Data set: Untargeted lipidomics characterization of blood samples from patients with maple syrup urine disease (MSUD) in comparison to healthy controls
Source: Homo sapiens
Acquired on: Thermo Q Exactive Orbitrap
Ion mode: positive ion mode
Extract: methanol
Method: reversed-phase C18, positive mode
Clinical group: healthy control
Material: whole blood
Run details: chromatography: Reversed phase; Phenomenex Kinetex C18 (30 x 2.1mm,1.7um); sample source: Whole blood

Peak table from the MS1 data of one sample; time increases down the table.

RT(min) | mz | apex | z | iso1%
2.57 | 749.529 | 4.7e4 | - | -
2.57 | 163.075 | 4.4e4 | - | -
2.59 | 762.562 | 2.7e5 | 1 | 60
2.59 | 786.599 | 1.4e5 | 1 | 48
2.59 | 341.304 | 1.3e5 | - | -
2.59 | 751.543 | 8.9e4 | - | -
2.59 | 852.608 | 5.8e4 | - | -
2.61 | 383.330 | 3.8e5 | - | -
2.61 | 826.558 | 3.7e5 | - | -
2.61 | 813.646 | 2.3e5 | - | -
2.61 | 343.295 | 6.6e4 | - | -
2.61 | 303.232 | 3.2e4 | - | -
2.63 | 907.604 | 3.9e5 | - | -
2.63 | 792.551 | 3.0e5 | 1 | 51
2.63 | 425.362 | 1.3e5 | - | -
2.63 | 427.378 | 1.2e5 | - | -
2.63 | 745.584 | 1.2e5 | - | -
2.66 | 814.600 | 2.3e5 | 1 | 67
2.68 | 856.583 | 1.6e5 | - | -
2.68 | 264.268 | 1.1e5 | - | -
2.68 | 168.175 | 6.7e4 | - | -
2.70 | 144.138 | 6.4e4 | - | -
2.72 | 866.586 | 1.9e5 | - | -
2.72 | 159.113 | 7.9e4 | - | -
2.74 | 866.632 | 3.5e5 | - | -
2.74 | 728.556 | 1.8e5 | - | -
2.76 | 579.533 | 2.2e5 | - | -
2.76 | 677.549 | 1.9e5 | - | -
2.76 | 420.331 | 7.3e4 | - | -
2.76 | 260.117 | 5.1e4 | - | -
2.78 | 169.170 | 3.2e5 | - | -
2.78 | 196.143 | 2.2e5 | - | -
2.78 | 686.555 | 1.2e5 | - | -
2.80 | 536.503 | 2.1e5 | - | -
2.82 | 819.601 | 4.0e5 | - | -
2.82 | 822.598 | 3.4e5 | 1 | 64
2.82 | 662.606 | 1.7e5 | - | -
2.82 | 184.189 | 5.6e4 | - | -
2.84 | 138.128 | 6.8e4 | - | -
2.84 | 228.232 | 5.5e4 | - | -
2.89 | 267.172 | 9.7e4 | - | -
2.91 | 862.630 | 2.2e5 | 1 | 64
2.91 | 227.200 | 5.1e4 | - | -
2.93 | 848.688 | 2.2e5 | - | -
2.93 | 155.154 | 2.2e5 | - | -
2.93 | 632.524 | 1.9e5 | - | -
2.95 | 854.677 | 1.9e5 | - | -
2.95 | 730.609 | 1.2e5 | - | -
2.95 | 872.649 | 8.8e4 | - | -
2.97 | 608.524 | 3.5e5 | - | -
2.97 | 807.634 | 3.4e5 | - | -
2.97 | 197.151 | 3.2e5 | - | -
2.97 | 282.279 | 2.7e5 | - | -
2.97 | 775.544 | 2.3e5 | - | -
2.97 | 843.704 | 1.7e5 | - | -
2.97 | 682.633 | 1.5e5 | - | -
2.97 | 801.562 | 1.3e5 | - | -
2.99 | 804.588 | 3.5e5 | 1 | 42
2.99 | 864.646 | 2.9e5 | 1 | 50
2.99 | 184.082 | 2.1e5 | - | -
2.99 | 920.753 | 8.5e4 | - | -
2.99 | 659.513 | 5.0e4 | - | -
3.01 | 367.336 | 3.2e5 | - | -
3.01 | 714.604 | 2.9e5 | 1 | 55
3.01 | 841.644 | 2.6e5 | - | -
3.01 | 368.425 | 6.8e4 | - | -
3.01 | 515.008 | 4.9e4 | - | -
3.03 | 660.554 | 3.7e5 | 1 | 61
3.03 | 866.663 | 3.6e5 | 1 | 31
3.03 | 512.504 | 2.2e5 | - | -
3.03 | 676.234 | 1.1e5 | - | -
3.05 | 558.488 | 3.9e5 | - | -
3.05 | 825.620 | 3.8e5 | 1 | 69
3.05 | 874.664 | 3.0e5 | 1 | 52
3.05 | 203.669 | 2.4e5 | - | -
3.05 | 125.000 | 2.0e5 | - | -
3.05 | 847.728 | 1.5e5 | - | -
3.05 | 900.683 | 1.5e5 | - | -
3.05 | 226.120 | 1.2e5 | - | -
3.05 | 337.274 | 8.2e4 | - | -
3.07 | 738.602 | 1.5e5 | - | -
3.07 | 433.005 | 7.1e4 | - | -
3.07 | 402.345 | 6.5e4 | - | -
3.09 | 868.679 | 2.0e5 | - | -
3.09 | 664.624 | 1.3e5 | - | -
3.11 | 138.091 | 2.8e5 | - | -
3.11 | 902.700 | 2.6e5 | - | -
3.11 | 615.487 | 8.5e4 | - | -
3.11 | 227.200 | 5.8e4 | - | -
3.16 | 855.659 | 2.9e5 | - | -
3.18 | 295.226 | 2.1e5 | - | -
3.18 | 836.648 | 2.0e5 | - | -
3.18 | 546.956 | 7.9e4 | - | -
3.18 | 377.326 | 6.5e4 | - | -
3.20 | 878.743 | 3.6e5 | 1 | 58
3.20 | 341.305 | 1.9e5 | - | -
3.20 | 448.978 | 1.3e5 | - | -
3.20 | 928.757 | 1.0e5 | - | -
3.20 | 366.975 | 9.9e4 | - | -
3.20 | 429.240 | 9.7e4 | - | -
3.20 | 638.520 | 8.5e4 | - | -
3.20 | 530.982 | 8.2e4 | - | -
3.20 | 163.075 | 5.3e4 | - | -
3.22 | 906.728 | 3.6e5 | - | -
3.22 | 902.743 | 2.6e5 | - | -
3.22 | 263.170 | 2.6e5 | - | -
3.22 | 184.082 | 2.4e5 | - | -
3.22 | 930.773 | 2.1e5 | - | -
3.22 | 274.274 | 8.4e4 | - | -
3.22 | 245.186 | 6.8e4 | - | -
3.22 | 332.331 | 6.3e4 | - | -
3.24 | 449.337 | 2.6e5 | 1 | 29
3.24 | 880.758 | 2.0e5 | 1 | 53
3.24 | 413.266 | 1.1e5 | - | -
3.24 | 239.149 | 9.5e4 | - | -
3.26 | 439.379 | 3.7e5 | - | -
3.26 | 203.113 | 2.3e5 | - | -
3.26 | 202.969 | 6.6e4 | - | -
3.28 | 932.789 | 3.9e5 | 1 | 60
3.28 | 857.749 | 3.9e5 | - | -
3.28 | 723.733 | 2.7e5 | - | -
3.28 | 682.674 | 1.4e5 | - | -
3.28 | 217.104 | 1.3e5 | - | -
3.28 | 450.358 | 8.7e4 | - | -
3.30 | 157.170 | 3.0e5 | - | -
3.30 | 884.741 | 2.0e5 | - | -
3.30 | 464.373 | 1.5e5 | 1 | 32
3.30 | 835.721 | 1.2e5 | - | -
3.30 | 269.186 | 1.2e5 | - | -
3.30 | 909.790 | 1.0e5 | - | -
3.30 | 303.232 | 9.4e4 | - | -
3.30 | 368.425 | 8.3e4 | - | -
3.30 | 910.750 | 8.2e4 | - | -
3.30 | 808.700 | 6.6e4 | - | -
3.30 | 810.716 | 5.4e4 | - | -
3.33 | 886.750 | 3.9e5 | 1 | 61
3.33 | 680.598 | 3.2e5 | - | -
3.33 | 167.154 | 3.0e5 | - | -
3.33 | 941.804 | 1.8e5 | 1 | 58
3.33 | 464.316 | 1.7e5 | - | -
3.33 | 703.541 | 1.5e5 | - | -
3.33 | 226.217 | 1.2e5 | - | -
3.33 | 617.180 | 1.0e5 | - | -
3.33 | 838.747 | 1.0e5 | - | -
3.33 | 156.139 | 9.9e4 | - | -
3.33 | 342.337 | 9.8e4 | - | -
3.33 | 172.116 | 9.3e4 | - | -
3.33 | 366.337 | 8.3e4 | - | -
3.33 | 200.059 | 6.7e4 | - | -
3.33 | 261.131 | 6.7e4 | - | -
3.33 | 152.047 | 6.2e4 | - | -
3.33 | 227.128 | 5.6e4 | - | -
3.33 | 199.001 | 4.8e4 | - | -
3.33 | 211.133 | 4.8e4 | - | -
3.33 | 790.561 | 4.6e4 | - | -
3.35 | 864.764 | 3.8e5 | 1 | 53
3.35 | 1012.829 | 2.9e5 | - | -
3.35 | 786.658 | 2.6e5 | - | -
3.35 | 649.589 | 2.5e5 | - | -
3.35 | 912.765 | 2.0e5 | 1 | 61
3.35 | 766.702 | 1.7e5 | - | -
3.35 | 836.733 | 1.6e5 | 1 | 56
3.35 | 686.557 | 1.4e5 | - | -
3.35 | 273.167 | 8.6e4 | - | -
3.37 | 812.676 | 3.4e5 | - | -
3.37 | 297.243 | 3.0e5 | - | -
3.37 | 724.642 | 2.6e5 | - | -
3.39 | 838.690 | 3.6e5 | - | -
3.39 | 914.780 | 2.8e5 | 1 | 62
3.39 | 929.789 | 1.5e5 | 1 | 54
3.39 | 940.796 | 6.1e4 | - | -
3.41 | 753.674 | 3.1e5 | - | -
3.41 | 918.809 | 2.5e5 | 1 | 59
3.41 | 931.808 | 1.1e5 | - | -
3.41 | 228.232 | 5.0e4 | - | -
3.43 | 916.795 | 2.8e5 | 1 | 66
3.43 | 344.226 | 6.9e4 | - | -
3.45 | 855.721 | 1.1e5 | - | -
3.45 | 480.395 | 8.1e4 | - | -
3.45 | 358.241 | 5.2e4 | - | -
3.48 | 771.646 | 2.6e5 | - | -
3.48 | 212.201 | 1.3e5 | - | -
3.48 | 385.347 | 8.0e4 | - | -
3.48 | 464.953 | 7.2e4 | - | -
3.50 | 682.546 | 9.5e4 | - | -
3.50 | 183.102 | 6.6e4 | - | -
3.52 | 883.756 | 3.5e5 | - | -
3.52 | 506.421 | 3.5e5 | - | -
3.52 | 908.768 | 3.4e5 | 1 | 83
3.52 | 967.850 | 2.6e5 | - | -
3.52 | 197.201 | 2.2e5 | - | -
3.52 | 184.170 | 1.8e5 | - | -
3.52 | 154.142 | 1.5e5 | - | -
3.52 | 790.589 | 1.0e5 | - | -
3.52 | 594.494 | 9.9e4 | - | -
3.52 | 136.112 | 9.7e4 | - | -
3.52 | 153.091 | 7.2e4 | - | -
3.52 | 231.159 | 5.6e4 | - | -
3.54 | 825.692 | 4.0e5 | - | -
3.54 | 937.796 | 3.7e5 | - | -
